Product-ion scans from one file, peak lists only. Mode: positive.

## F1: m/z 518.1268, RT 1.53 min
high (above 40% of base peak)	387.201
mid (10-40%)	207.138 / 252.085 / 291.092 / 388.205 / 409.183 / 518.127
low (below 10%)	299.078 / 330.099 / 410.186

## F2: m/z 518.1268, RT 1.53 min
high (above 40% of base peak)	191.954 / 209.964 / 281.047 / 311.995 / 314.080 / 440.112 / 518.129
mid (10-40%)	263.037 / 293.985 / 422.102

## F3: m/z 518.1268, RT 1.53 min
high (above 40% of base peak)	191.954 / 209.965 / 314.082 / 440.109 / 518.125

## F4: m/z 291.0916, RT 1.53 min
high (above 40% of base peak)	207.138 / 252.085 / 291.092
mid (10-40%)	208.141
low (below 10%)	189.127

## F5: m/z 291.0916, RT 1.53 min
high (above 40% of base peak)	79.022 / 147.117 / 158.997 / 176.990 / 177.007 / 194.999 / 252.084
mid (10-40%)	92.026 / 98.975 / 237.010

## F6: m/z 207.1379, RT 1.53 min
high (above 40% of base peak)	207.138
low (below 10%)	189.127

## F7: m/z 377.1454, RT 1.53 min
high (above 40% of base peak)	377.145

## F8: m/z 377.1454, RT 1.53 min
high (above 40% of base peak)	243.088 / 377.146
mid (10-40%)	92.026

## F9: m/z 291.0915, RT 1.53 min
high (above 40% of base peak)	98.976 / 147.117 / 158.996 / 176.992 / 177.005 / 195.000 / 222.082 / 237.011 / 252.085
mid (10-40%)	79.022

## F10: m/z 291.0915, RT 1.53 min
high (above 40% of base peak)	79.022 / 98.976

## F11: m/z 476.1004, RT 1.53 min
high (above 40% of base peak)	437.093 / 476.100
mid (10-40%)	353.217 / 419.999 / 438.096

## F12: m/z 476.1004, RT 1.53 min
high (above 40% of base peak)	287.055 / 326.065 / 356.068 / 361.024
mid (10-40%)	71.050 / 85.029 / 92.028 / 253.036 / 317.061 / 437.093

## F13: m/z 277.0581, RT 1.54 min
high (above 40% of base peak)	277.058

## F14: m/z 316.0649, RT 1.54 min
high (above 40% of base peak)	316.065

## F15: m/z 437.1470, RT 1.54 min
high (above 40% of base peak)	359.133 / 437.147
mid (10-40%)	197.080 / 360.136
low (below 10%)	361.137

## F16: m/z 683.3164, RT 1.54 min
high (above 40% of base peak)	359.133 / 437.147 / 683.316
mid (10-40%)	197.080 / 316.065 / 360.136 / 438.149
low (below 10%)	361.137

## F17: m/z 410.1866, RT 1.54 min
high (above 40% of base peak)	176.009 / 240.987 / 256.960 / 301.958 / 387.201
mid (10-40%)	177.006 / 207.138 / 273.963 / 291.092 / 319.002

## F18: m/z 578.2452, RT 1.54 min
high (above 40% of base peak)	382.186 / 578.246

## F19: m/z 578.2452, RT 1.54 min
high (above 40% of base peak)	152.057 / 578.246

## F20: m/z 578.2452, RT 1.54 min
high (above 40% of base peak)	152.057 / 578.243
mid (10-40%)	92.028

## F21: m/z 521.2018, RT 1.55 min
high (above 40% of base peak)	521.202

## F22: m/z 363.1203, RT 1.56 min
high (above 40% of base peak)	359.170 / 363.120
mid (10-40%)	197.117 / 277.076 / 285.063 / 327.159 / 360.173
low (below 10%)	328.162

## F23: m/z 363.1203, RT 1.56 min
high (above 40% of base peak)	85.029 / 137.060 / 363.120
mid (10-40%)	282.094

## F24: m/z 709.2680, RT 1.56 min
high (above 40% of base peak)	709.266
mid (10-40%)	547.213

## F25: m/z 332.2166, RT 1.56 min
high (above 40% of base peak)	176.008 / 240.987 / 256.959 / 301.957
mid (10-40%)	177.006 / 183.994 / 219.009 / 273.962 / 319.000
low (below 10%)	191.977

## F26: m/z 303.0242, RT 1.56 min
high (above 40% of base peak)	176.009 / 240.987 / 256.960
mid (10-40%)	177.006 / 183.995 / 219.010 / 273.963
low (below 10%)	179.017 / 191.978 / 247.005

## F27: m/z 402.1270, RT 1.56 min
high (above 40% of base peak)	345.170 / 402.127
low (below 10%)	346.173

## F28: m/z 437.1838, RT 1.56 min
high (above 40% of base peak)	376.197 / 437.184

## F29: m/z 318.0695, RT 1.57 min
high (above 40% of base peak)	318.070
mid (10-40%)	177.054

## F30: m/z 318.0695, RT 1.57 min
high (above 40% of base peak)	145.028 / 177.055
mid (10-40%)	79.022 / 92.026 / 98.975 / 189.007 / 201.007 / 219.018 / 261.028 / 279.063

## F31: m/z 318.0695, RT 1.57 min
high (above 40% of base peak)	79.022 / 92.030 / 145.029 / 177.055 / 180.984

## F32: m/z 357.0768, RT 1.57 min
high (above 40% of base peak)	357.077

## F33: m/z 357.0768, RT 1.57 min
high (above 40% of base peak)	177.055
mid (10-40%)	145.028
low (below 10%)	117.033 / 201.007 / 219.018 / 261.028 / 279.063 / 288.068 / 318.070 / 339.107

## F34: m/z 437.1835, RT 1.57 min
high (above 40% of base peak)	79.021 / 197.117
mid (10-40%)	92.027 / 179.106 / 359.170

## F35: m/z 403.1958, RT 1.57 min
high (above 40% of base peak)	403.196

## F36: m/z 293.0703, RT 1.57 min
high (above 40% of base peak)	254.063 / 293.070

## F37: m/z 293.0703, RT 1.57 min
high (above 40% of base peak)	179.070 / 195.000
mid (10-40%)	98.975 / 109.065 / 116.986 / 176.989 / 180.074 / 237.010 / 254.063
low (below 10%)	215.057

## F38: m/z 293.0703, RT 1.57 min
high (above 40% of base peak)	179.070 / 195.000
mid (10-40%)	92.026 / 109.065 / 176.989 / 237.010 / 254.064
low (below 10%)	98.975 / 116.986 / 215.057

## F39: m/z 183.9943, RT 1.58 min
high (above 40% of base peak)	176.008
mid (10-40%)	177.006 / 183.994
low (below 10%)	162.973 / 178.004 / 178.945 / 179.017

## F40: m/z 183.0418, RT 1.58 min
high (above 40% of base peak)	183.042

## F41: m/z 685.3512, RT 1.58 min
high (above 40% of base peak)	293.070 / 408.185 / 465.160 / 482.186 / 543.174 / 685.353
mid (10-40%)	254.063 / 303.108 / 413.140 / 487.140

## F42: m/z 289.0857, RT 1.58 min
high (above 40% of base peak)	250.079 / 289.086
low (below 10%)	251.078

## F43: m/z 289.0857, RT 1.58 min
high (above 40% of base peak)	71.086 / 79.022 / 185.039 / 220.077 / 249.028 / 250.079
mid (10-40%)	194.044 / 211.073

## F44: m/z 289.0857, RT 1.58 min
high (above 40% of base peak)	71.086 / 79.021 / 92.029 / 185.038 / 220.078

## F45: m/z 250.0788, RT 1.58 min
high (above 40% of base peak)	71.086 / 92.025 / 185.039

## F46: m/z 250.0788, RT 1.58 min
high (above 40% of base peak)	79.021 / 185.038

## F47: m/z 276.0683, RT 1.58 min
high (above 40% of base peak)	276.068

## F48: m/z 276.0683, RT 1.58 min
high (above 40% of base peak)	151.959 / 197.944 / 215.955
mid (10-40%)	61.011 / 90.948 / 135.927 / 195.948 / 198.054 / 207.059 / 213.959

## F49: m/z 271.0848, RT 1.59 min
high (above 40% of base peak)	271.085

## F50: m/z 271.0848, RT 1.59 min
high (above 40% of base peak)	55.055 / 83.086 / 232.078
mid (10-40%)	62.019 / 92.028 / 219.018 / 237.029 / 261.029

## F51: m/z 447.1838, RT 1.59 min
high (above 40% of base peak)	447.183

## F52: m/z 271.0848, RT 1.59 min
high (above 40% of base peak)	176.009 / 240.987 / 256.960
mid (10-40%)	177.006 / 183.995 / 191.978 / 219.010
low (below 10%)	179.017 / 219.973 / 247.005

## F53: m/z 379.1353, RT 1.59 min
high (above 40% of base peak)	379.135

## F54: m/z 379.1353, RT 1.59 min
high (above 40% of base peak)	379.138

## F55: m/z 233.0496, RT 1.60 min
high (above 40% of base peak)	233.050

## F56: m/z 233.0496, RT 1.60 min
high (above 40% of base peak)	62.019 / 79.022 / 84.960 / 92.028 / 150.951 / 168.961 / 180.984 / 223.943
mid (10-40%)	86.097

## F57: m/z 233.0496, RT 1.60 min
high (above 40% of base peak)	62.019 / 79.022 / 150.951 / 168.962 / 203.048
mid (10-40%)	84.960 / 180.985

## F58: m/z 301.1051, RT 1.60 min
high (above 40% of base peak)	301.105
mid (10-40%)	191.143

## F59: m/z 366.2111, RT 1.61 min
high (above 40% of base peak)	233.076 / 366.211

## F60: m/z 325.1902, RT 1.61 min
high (above 40% of base peak)	325.190
low (below 10%)	81.070 / 184.076 / 186.927 / 187.001 / 307.179
